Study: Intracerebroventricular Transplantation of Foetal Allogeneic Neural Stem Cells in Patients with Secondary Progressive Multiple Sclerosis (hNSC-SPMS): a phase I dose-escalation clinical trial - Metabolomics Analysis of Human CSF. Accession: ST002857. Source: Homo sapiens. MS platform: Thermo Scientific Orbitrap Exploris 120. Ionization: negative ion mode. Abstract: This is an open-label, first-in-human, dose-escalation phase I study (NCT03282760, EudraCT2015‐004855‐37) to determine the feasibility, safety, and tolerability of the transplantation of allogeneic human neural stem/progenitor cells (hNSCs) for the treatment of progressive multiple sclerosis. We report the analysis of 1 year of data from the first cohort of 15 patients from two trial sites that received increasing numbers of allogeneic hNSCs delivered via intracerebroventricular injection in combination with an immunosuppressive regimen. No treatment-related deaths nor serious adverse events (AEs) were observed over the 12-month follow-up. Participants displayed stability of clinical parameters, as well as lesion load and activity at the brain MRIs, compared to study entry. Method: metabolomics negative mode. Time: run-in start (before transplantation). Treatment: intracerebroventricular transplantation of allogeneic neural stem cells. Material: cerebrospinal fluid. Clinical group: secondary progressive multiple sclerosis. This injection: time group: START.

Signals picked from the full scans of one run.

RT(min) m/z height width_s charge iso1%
0.70 527.0711 4.7e5 1 - -
0.70 183.0275 3.4e5 2 - -
0.70 129.0194 1.3e6 1 - -
0.70 197.0432 1.3e6 1 - -
0.70 205.0353 7.9e5 1 - -
0.70 184.0591 7.0e5 1 - -
0.70 165.0768 6.3e5 1 - -
0.70 444.0841 5.9e5 1 - -
0.70 157.0871 4.7e5 1 - -
0.70 245.0642 4.4e5 1 - -
0.70 546.9625 4.3e5 5 - -
0.70 245.0779 4.0e5 1 - -
0.70 296.1350 3.8e5 1 - -
0.70 458.0998 3.5e5 1 - -
0.70 130.9442 3.4e5 3 - -
0.70 643.9831 2.3e5 5 - -
0.71 398.9875 5.2e5 3 - -
0.71 649.0304 3.2e5 5 - -
0.71 628.9658 3.1e5 4 - -
0.71 171.1026 2.5e5 1 - -
0.71 592.0283 2.1e5 8 - -
0.71 846.9786 1.8e5 1 - -
0.71 452.9957 1.5e5 3 - -
0.71 495.0061 1.3e6 8 1 14
0.71 738.9998 1.1e6 8 1 25
0.71 600.9708 8.5e5 7 1 23
0.71 164.0717 6.9e5 1 - -
0.71 579.9665 6.4e5 6 - -
0.71 821.0030 6.2e5 5 - -
0.71 316.9843 4.4e5 6 - -
0.71 480.9906 3.0e5 4 - -
0.71 124.0016 2.8e5 7 - -
0.71 382.9560 2.7e5 8 - -
0.71 740.9791 2.4e5 4 - -
0.71 672.9916 2.4e5 4 - -
0.71 635.0145 2.0e5 2 - -
0.71 567.9854 2.0e5 2 - -
0.71 822.9820 1.9e5 6 - -
0.71 504.9518 1.8e5 7 - -
0.71 754.9944 1.5e5 2 - -
0.71 256.2364 1.5e5 2 - -
0.71 586.9549 1.5e5 2 - -
0.72 75.0088 8.9e5 6 - -
0.72 642.9811 8.8e5 8 - -
0.72 402.9742 4.9e5 2 - -
0.72 567.0272 4.9e5 3 - -
0.72 577.0097 4.5e5 4 - -
0.72 714.9523 4.4e5 6 - -
0.72 594.9898 3.9e5 5 - -
0.72 764.9763 3.8e5 4 - -
0.72 464.9592 2.9e5 8 - -
0.72 912.9510 2.5e5 6 - -
0.72 246.0748 2.5e5 2 - -
0.72 386.9428 2.5e5 5 - -
0.72 74.9619 2.2e5 4 - -
0.72 673.0278 1.8e5 2 - -
0.72 658.9556 1.7e5 7 - -
0.72 510.9802 1.7e5 2 - -
0.72 404.9714 1.5e5 3 - -
0.72 591.0250 1.1e6 7 - -
0.72 436.9643 8.3e5 8 - -
0.72 778.9921 6.8e5 6 1 28
0.72 682.9743 5.8e5 7 - -
0.72 467.0112 4.9e5 4 - -
0.72 615.9906 4.0e5 7 - -
0.72 370.9924 3.6e5 3 - -
0.72 815.9432 3.5e5 6 - -
0.72 551.9529 2.5e5 6 - -
0.72 658.9759 2.4e5 7 - -
0.72 221.0019 2.2e5 5 - -
0.72 585.9654 2.0e5 5 - -
0.72 750.9803 1.7e5 4 - -
0.72 443.0136 1.5e5 2 - -
0.72 698.9485 1.3e5 2 - -
0.73 696.9891 1.3e6 6 1 19
0.73 303.0051 1.2e6 5 - -
0.73 442.9927 7.1e5 7 - -
0.73 668.9770 6.3e5 6 - -
0.73 926.9670 4.3e5 6 - -
0.73 533.9862 4.1e5 7 - -
0.73 587.9806 3.3e5 5 - -
0.73 546.4744 3.2e5 6 2 75
0.73 672.9706 3.2e5 8 - -
0.73 966.9591 3.1e5 6 - -
0.73 755.9529 3.1e5 6 - -
0.73 860.9954 3.0e5 3 - -
0.73 635.9913 3.0e5 5 - -
0.73 100.0097 2.9e5 6 - -
0.73 428.9770 2.5e5 8 - -
0.73 870.9406 2.5e5 6 - -
0.73 408.9692 1.9e5 2 - -
0.73 649.9889 1.8e5 4 - -
0.73 668.9367 1.5e5 2 - -
0.73 952.9424 1.5e5 2 - -
0.73 627.9758 9.1e5 6 - -
0.73 844.9640 8.1e5 6 1 26
0.73 620.9677 5.4e5 6 - -
0.73 661.9696 4.3e5 3 - -
0.73 709.9788 3.5e5 5 - -
0.73 660.4544 3.4e5 2 - -
0.73 573.9560 2.8e5 5 - -
0.73 627.9335 2.3e5 2 - -
0.73 936.9123 2.2e5 5 - -
0.73 861.9172 2.2e5 5 - -
0.73 586.9327 2.1e5 3 - -
0.73 572.9585 2.1e5 6 - -
0.73 722.4609 2.0e5 5 - -
0.73 576.9732 1.1e5 2 - -
0.74 802.9534 9.3e5 6 - -
0.74 673.9500 5.4e5 6 - -
0.74 688.9733 4.5e5 6 - -
0.74 693.9462 4.4e5 6 - -
0.74 524.9957 4.0e5 7 - -
0.74 630.9598 3.7e5 7 - -
0.74 625.9406 3.5e5 6 - -
0.74 288.9895 3.0e5 3 - -
0.74 614.9586 2.6e5 6 - -
0.74 884.8993 2.5e5 5 - -
0.74 346.9738 2.5e5 6 - -
0.74 909.9245 2.4e5 5 - -
0.74 654.9212 2.4e5 7 - -
0.74 300.9530 1.9e5 3 - -
0.74 385.0081 1.1e6 5 - -
0.74 314.9687 9.9e5 9 - -
0.74 558.9613 7.9e5 6 - -
0.74 666.9424 7.5e5 6 - -
0.74 360.9895 6.7e5 7 - -
0.74 640.9641 6.3e5 7 - -
0.74 538.9647 4.8e5 6 - -
0.74 570.9417 4.1e5 5 - -
0.74 774.9416 4.0e5 6 1 43
0.74 497.9634 3.6e5 6 - -
0.74 607.4721 3.6e5 6 - -
0.74 706.9349 3.5e5 6 - -
0.74 788.9378 3.4e5 5 - -
0.74 566.4704 3.4e5 5 - -
0.74 613.9603 3.3e5 3 - -
0.74 854.9094 3.0e5 6 - -
0.74 561.9814 2.9e5 8 - -
0.74 633.9552 2.8e5 6 - -
0.74 818.9266 2.7e5 2 - -
0.74 778.9344 2.3e5 5 - -
0.74 553.0115 2.3e5 8 - -
0.74 572.9755 2.3e5 5 - -
0.74 490.9724 2.2e5 5 - -
0.74 640.9354 2.1e5 6 - -
0.74 525.0167 2.1e5 5 - -
0.74 604.9350 1.6e5 5 - -
0.74 686.4319 1.6e5 2 2 107
0.74 667.9683 1.5e5 2 - -
0.74 553.9466 1.4e5 2 - -
0.74 91.0221 9.7e5 6 - -
0.74 720.9502 9.1e5 6 1 56
0.74 659.9524 7.5e5 6 - -
0.74 884.9564 6.6e5 6 - -
0.74 744.9116 6.0e5 6 - -
0.74 748.9453 5.9e5 6 - -
0.74 712.9348 5.8e5 5 - -
0.74 164.9782 4.8e5 9 - -
0.74 662.9085 4.7e5 6 - -
0.74 950.9280 4.7e5 5 - -
0.74 142.9962 4.4e5 7 - -
0.74 681.4592 3.0e5 4 - -
0.74 808.9351 2.8e5 5 - -
0.74 697.9114 2.8e5 6 - -
0.74 576.9517 2.3e5 8 - -
0.74 712.9059 2.2e5 1 - -
0.74 869.9306 2.0e5 5 - -
0.74 678.9231 2.0e5 1 - -
0.74 720.9216 1.9e5 5 - -
0.74 633.4501 1.8e5 5 - -
0.74 302.9477 1.8e5 4 - -
0.74 754.4372 1.6e5 4 - -
0.74 616.9444 1.5e5 2 - -
0.74 551.4472 1.2e5 2 - -
0.75 638.9472 1.1e6 6 - -
0.75 671.9331 7.2e5 5 - -
0.75 584.9391 5.9e5 6 - -
0.75 892.8864 3.7e5 6 - -
0.75 589.9300 3.6e5 5 - -
0.75 690.9035 2.9e5 6 - -
0.75 835.9393 2.0e5 5 - -
0.75 127.0376 1.6e5 4 - -
0.75 517.4533 1.5e5 6 - -
0.75 375.0148 1.2e5 2 - -
0.75 826.9145 5.8e5 6 - -
0.75 794.9376 3.4e5 5 - -
0.75 746.9282 2.8e5 6 - -
0.75 642.9123 2.7e5 5 - -
0.75 653.4461 1.9e5 5 - -
0.75 612.4447 1.9e5 3 - -
0.75 721.9190 1.6e5 2 - -
0.75 596.9366 1.6e5 3 - -
0.76 599.9619 6.2e5 6 - -
0.76 779.9142 3.3e5 6 - -
0.76 803.9599 2.9e5 6 - -
0.76 716.8995 2.0e5 5 - -
0.76 885.9617 1.7e5 5 - -
0.76 596.9200 1.5e5 4 - -
0.76 704.9190 1.2e6 6 - -
0.76 565.9689 1.1e6 6 - -
0.76 586.9743 1.0e6 6 - -
0.76 518.9674 9.3e5 7 - -
0.76 545.9728 8.3e5 6 - -
0.76 577.9496 7.1e5 6 - -
0.76 556.9442 7.1e5 7 - -
0.76 591.9471 6.8e5 6 - -
0.76 504.9710 6.2e5 6 - -
0.76 632.9488 6.0e5 6 - -
0.76 524.9676 5.1e5 6 - -
0.76 550.9461 4.7e5 6 - -
0.76 247.9845 3.7e5 8 - -
0.76 624.9318 3.4e5 7 - -
0.76 798.9029 3.3e5 4 - -
0.76 656.9107 3.2e5 6 1 62
0.76 758.9088 2.9e5 5 - -
0.76 708.9409 2.7e5 6 - -
0.76 565.9402 2.6e5 6 - -
0.76 607.9492 2.2e5 4 - -
0.76 736.8960 1.9e5 2 - -
0.76 476.9575 1.8e5 4 - -
0.76 823.9309 1.6e5 2 - -
0.76 570.4353 1.6e5 4 - -
0.76 676.9927 1.3e5 5 - -
0.77 606.9704 9.6e5 6 - -
0.77 733.9401 6.3e5 5 1 52
0.77 553.9882 3.7e5 6 - -
0.77 606.9418 3.4e5 6 - -
0.77 483.9658 2.9e5 3 - -
0.77 548.9288 2.9e5 5 - -
0.77 648.4736 2.6e5 5 - -
0.77 775.4432 1.9e5 5 - -
0.77 599.9339 1.9e5 4 - -
0.77 544.9636 1.9e5 4 - -
0.77 791.8952 1.7e5 4 - -
0.77 754.9731 1.7e5 8 - -
0.77 674.9555 1.6e5 3 - -
0.77 574.9525 1.6e5 2 - -
0.77 868.9251 9.6e5 6 - -
0.77 557.9536 7.8e5 6 - -
0.77 767.9337 3.4e5 6 - -
0.77 517.9581 2.8e5 6 - -
0.77 655.9583 2.8e5 4 - -
0.77 581.9145 2.6e5 5 - -
0.77 777.8975 2.4e5 4 - -
0.77 773.9046 2.4e5 4 - -
0.77 761.9230 2.4e5 2 - -
0.77 820.9163 2.3e5 6 - -
0.77 660.9312 2.1e5 5 - -
0.77 580.4681 2.1e5 3 - -
0.77 851.8839 2.0e5 3 - -
0.77 713.4366 1.9e5 5 - -
0.77 326.9662 1.8e5 4 - -
0.77 932.8793 1.5e5 5 - -
0.77 183.0136 1.5e5 2 - -
0.77 563.9337 1.5e5 4 - -
0.77 539.4666 1.4e5 2 - -
0.78 639.9564 9.5e5 6 2 40
0.78 182.9887 6.7e5 10 - -
0.78 610.9353 6.1e5 5 - -
0.78 630.9319 6.0e5 5 - -
0.78 611.9432 5.9e5 6 - -
0.78 536.9480 4.0e5 6 - -
0.78 619.4527 3.2e5 5 2 64
0.78 738.9136 3.0e5 6 - -
0.78 839.9040 2.6e5 4 - -
0.78 495.9463 2.6e5 2 - -
0.78 675.8979 2.3e5 4 - -
0.78 768.8725 2.1e5 5 1 61
0.78 742.9346 2.0e5 5 - -
0.78 638.9190 2.0e5 4 - -
0.78 720.8930 1.8e5 3 - -
0.78 661.9288 1.5e5 2 - -
0.78 786.9221 1.1e6 6 1 35
0.78 651.9371 7.5e5 5 - -
0.78 590.9677 6.8e5 7 1 18
0.78 493.9939 6.7e5 7 - -
0.78 508.9644 6.3e5 7 - -
0.78 426.9613 5.9e5 7 - -
0.78 320.9971 5.9e5 9 - -
0.78 745.9206 5.0e5 5 - -
0.78 569.9339 4.9e5 5 - -
0.78 705.9259 4.2e5 5 - -
0.78 908.9178 4.1e5 6 - -
0.78 741.9558 3.8e5 6 - -
0.78 753.9363 3.8e5 5 - -
0.78 647.9436 3.5e5 6 1 57
0.78 765.9168 3.4e5 5 - -
0.78 728.8801 3.4e5 5 - -
0.78 599.4566 3.0e5 4 - -
0.78 806.9187 2.9e5 5 - -
0.78 757.9012 2.8e5 5 - -
0.78 619.9296 2.4e5 5 - -
0.78 734.4416 2.3e5 5 2 143
0.78 672.4353 2.2e5 4 - -
0.78 628.9817 2.2e5 6 - -
0.78 592.4487 2.0e5 4 - -
0.78 521.9244 2.0e5 4 - -
0.78 525.4689 1.9e5 2 - -
0.78 860.9378 1.9e5 5 - -
0.78 705.4209 1.7e5 2 - -
0.78 713.9133 1.6e5 5 - -
0.78 671.9045 1.6e5 3 - -
0.78 244.9631 1.6e5 4 - -
0.78 681.9369 1.4e5 5 - -
0.78 597.9462 1.3e5 2 - -
0.78 93.0207 1.2e5 15 - -
0.78 601.9108 1.2e5 2 - -
0.79 618.9510 9.6e5 5 - -
0.79 692.9383 6.8e5 5 - -
0.79 575.9970 6.0e5 7 - -
0.79 548.9568 4.5e5 7 - -
0.79 663.9178 4.1e5 5 - -
0.79 603.9276 3.8e5 3 - -
0.79 278.9865 3.2e5 5 - -
0.79 667.9397 3.1e5 4 - -
0.79 794.9098 2.4e5 4 - -
0.79 701.4558 2.3e5 5 - -
0.79 582.9223 2.3e5 6 - -
0.79 693.4400 2.2e5 5 - -
0.79 855.9097 1.9e5 4 - -
0.79 679.9205 1.8e5 5 - -
0.79 835.9102 1.7e5 3 - -
0.79 924.8917 1.5e5 4 - -
0.79 644.9288 5.1e5 6 - -
0.79 685.9307 4.5e5 6 - -
0.79 827.9228 4.0e5 6 - -
0.79 810.8832 3.8e5 6 1 56
0.79 585.9365 3.5e5 4 - -
0.79 626.9376 3.2e5 5 - -
0.79 683.9137 2.8e5 6 - -
0.79 724.9155 2.8e5 5 - -
0.79 799.9099 2.7e5 3 - -
0.79 227.1013 2.5e5 4 - -
0.79 613.9597 2.4e5 1 - -
0.79 741.9274 2.3e5 3 - -
0.79 529.9401 2.3e5 5 - -
0.79 600.4642 2.2e5 5 - -
0.79 730.8956 2.1e5 5 - -
0.79 611.4370 2.0e5 4 - -
0.79 750.8937 1.9e5 4 - -
0.79 904.8676 1.8e5 3 - -
0.79 194.9887 1.6e5 2 - -
0.79 689.4753 1.5e5 3 - -
0.79 531.9569 1.5e5 2 - -
0.79 676.9056 1.5e5 3 - -
0.79 543.9379 1.3e5 2 - -
0.79 622.9161 8.7e5 6 1 35
0.79 647.9716 8.0e5 6 - -
0.79 485.0033 7.6e5 6 - -
0.79 528.9324 3.8e5 5 - -
0.79 726.9321 3.8e5 6 - -
0.79 587.4759 3.4e5 6 - -
0.79 700.9253 3.2e5 5 - -
0.79 763.9650 3.0e5 6 - -
0.79 712.9633 2.8e5 6 - -
0.79 562.9258 2.7e5 6 - -
0.79 594.9614 2.6e5 6 - -
0.79 558.4549 2.4e5 5 - -
0.79 856.9449 2.3e5 2 - -
0.79 749.9440 2.1e5 3 - -
0.79 903.0056 1.9e5 2 - -
0.79 753.9074 1.9e5 5 - -
0.79 870.8828 1.8e5 2 - -
0.79 577.9202 1.7e5 3 - -
0.79 553.0371 1.6e5 3 - -
0.79 834.8443 1.5e5 5 - -
0.79 607.9731 1.4e5 2 - -
0.79 691.9020 1.4e5 2 - -
0.80 700.9541 6.7e5 6 - -
0.80 652.9443 6.0e5 6 - -
0.80 664.9257 3.9e5 5 - -
0.80 729.9465 3.2e5 4 - -
0.80 578.4512 2.9e5 5 - -
0.80 688.9452 2.7e5 6 - -
0.80 729.9752 2.6e5 6 - -
0.80 852.8916 2.4e5 2 - -
0.80 717.9072 2.4e5 4 - -
0.80 818.8992 2.3e5 4 - -
0.80 880.9059 2.2e5 5 - -
0.80 850.8758 2.0e5 5 - -
0.80 674.4519 1.8e5 2 - -
0.80 494.9951 1.8e5 6 - -
0.80 507.9269 1.6e5 2 - -
0.80 796.9550 1.6e5 1 - -
0.80 618.9226 1.4e5 2 - -
0.80 859.9000 1.3e5 2 - -
0.80 605.0042 1.2e5 1 - -
0.80 145.0982 1.0e5 4 - -
0.80 635.9628 3.8e5 5 - -
0.80 614.9289 3.1e5 6 - -
0.80 659.9243 3.0e5 5 - -
0.80 509.9437 2.9e5 5 - -
0.80 696.9323 2.8e5 7 - -
0.80 494.9488 2.3e5 8 - -
0.80 255.1075 1.7e5 1 - -
0.80 524.9386 1.7e5 1 - -
0.80 635.9044 1.6e5 4 - -
0.81 156.9909 5.9e5 8 - -
0.81 802.8961 2.2e5 6 - -
